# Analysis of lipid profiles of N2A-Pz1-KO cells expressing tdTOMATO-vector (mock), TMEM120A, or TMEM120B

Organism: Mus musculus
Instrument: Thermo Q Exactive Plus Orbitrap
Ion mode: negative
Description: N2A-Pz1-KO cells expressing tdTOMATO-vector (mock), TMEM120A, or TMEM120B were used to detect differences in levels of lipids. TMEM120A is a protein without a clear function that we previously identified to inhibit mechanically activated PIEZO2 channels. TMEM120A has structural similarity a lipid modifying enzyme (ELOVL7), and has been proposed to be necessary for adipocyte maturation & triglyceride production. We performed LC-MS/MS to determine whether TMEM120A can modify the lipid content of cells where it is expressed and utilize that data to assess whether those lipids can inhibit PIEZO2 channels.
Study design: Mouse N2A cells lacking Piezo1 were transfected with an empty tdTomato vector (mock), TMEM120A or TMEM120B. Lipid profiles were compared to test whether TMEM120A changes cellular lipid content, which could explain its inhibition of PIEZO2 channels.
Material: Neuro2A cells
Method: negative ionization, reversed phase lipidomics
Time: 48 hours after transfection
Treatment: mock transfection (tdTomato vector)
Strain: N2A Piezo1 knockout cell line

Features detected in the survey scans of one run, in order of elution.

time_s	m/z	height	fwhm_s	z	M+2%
929	790.7318	4.7e4	10	1	-
930	961.7720	1.5e5	16	1	-
930	901.7168	1.4e5	11	-	-
930	519.5144	5.2e4	9	-	-
930	477.0275	5.2e4	86	-	-
930	799.7045	4.8e4	10	-	-
930	267.1438	5.3e4	56	-	-
931	816.7471	1.0e5	10	1	-
931	989.7581	1.0e5	14	-	-
932	766.7322	8.3e4	11	1	-
932	633.6557	1.5e5	22	1	-
932	902.7202	9.9e4	10	-	-
932	963.7431	7.8e4	13	-	-
933	1012.7985	2.8e5	18	1	-
933	742.6211	1.7e5	10	1	-
933	716.6057	1.1e5	9	-	-
933	810.7578	6.6e4	11	1	-
933	990.7658	5.1e4	27	-	-
934	801.6635	1.3e5	10	1	-
934	885.9040	8.5e4	11	1	-
934	228.2050	5.3e4	130	-	-
934	257.2398	1.1e5	8	-	-
934	768.6387	1.0e5	10	1	-
934	717.5983	5.6e4	9	-	-
935	715.6023	1.7e5	10	-	-
935	417.2106	5.5e4	133	-	-
935	521.5301	8.3e4	13	-	-
935	827.6790	8.2e4	10	1	-
935	673.5926	6.4e4	9	1	-
936	864.6994	8.2e4	11	-	-
936	803.6728	8.5e4	11	-	-
936	723.6521	7.4e4	13	-	-
936	697.6369	6.5e4	12	-	-
937	767.6709	1.7e5	11	1	-
937	792.6828	1.3e5	11	-	-
937	1038.8135	5.7e4	19	-	-
938	741.6178	1.3e5	12	-	-
938	863.6963	1.3e5	10	-	-
938	804.6769	5.1e4	9	-	-
939	263.0353	7.4e4	206	-	-
